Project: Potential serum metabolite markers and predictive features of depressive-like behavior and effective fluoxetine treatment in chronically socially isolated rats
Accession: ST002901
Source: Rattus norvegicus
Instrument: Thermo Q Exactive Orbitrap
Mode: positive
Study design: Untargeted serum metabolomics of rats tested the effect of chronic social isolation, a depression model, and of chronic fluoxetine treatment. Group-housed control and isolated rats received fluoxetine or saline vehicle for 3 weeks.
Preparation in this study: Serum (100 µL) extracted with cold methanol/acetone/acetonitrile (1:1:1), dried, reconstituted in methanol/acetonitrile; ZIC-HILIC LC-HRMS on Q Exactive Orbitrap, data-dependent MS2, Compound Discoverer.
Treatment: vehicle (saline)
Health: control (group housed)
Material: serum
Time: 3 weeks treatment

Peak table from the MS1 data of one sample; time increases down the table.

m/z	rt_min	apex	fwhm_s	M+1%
188.1279	5.32	4.4e4	20	-
338.3407	5.32	3.8e4	70	-
399.1257	5.37	7.2e4	27	-
156.0653	5.37	4.6e4	17	-
120.0653	5.37	3.2e4	93	-
236.1637	5.37	2.4e4	14	-
628.5365	5.37	1.7e4	27	-
183.0683	5.43	4.2e5	17	8
158.1173	5.43	2.5e5	17	-
538.4820	5.43	1.1e5	14	37
234.2058	5.43	1.0e5	20	-
105.1102	5.43	8.4e4	27	-
172.0423	5.43	5.4e4	30	-
165.0577	5.43	5.1e4	14	-
89.0708	5.43	2.5e4	27	-
125.0707	5.43	2.4e4	113	-
296.0427	5.43	2.0e4	20	-
512.4666	5.49	3.2e5	17	40
254.1106	5.49	1.8e5	24	13
267.0580	5.49	1.4e5	17	-
196.1692	5.49	1.0e5	17	-
208.0637	5.49	9.4e4	24	-
550.3914	5.49	8.6e4	20	-
61.0405	5.49	8.3e4	27	-
315.9727	5.49	7.8e4	20	-
378.3202	5.49	6.5e4	14	-
582.2896	5.49	6.4e4	17	-
160.1329	5.49	4.8e4	13	-
162.0758	5.49	4.2e4	50	-
293.1122	5.49	3.8e4	17	-
139.0863	5.49	3.3e4	60	-
353.1631	5.49	3.1e4	17	-
558.3263	5.49	2.7e4	17	-
232.1287	5.54	1.3e6	17	10
113.0343	5.54	7.5e5	17	-
215.1022	5.54	4.5e5	20	10
245.0762	5.54	4.2e5	14	-
281.1060	5.54	3.0e5	17	11
225.0059	5.54	2.6e5	20	-
180.0652	5.54	2.4e5	17	-
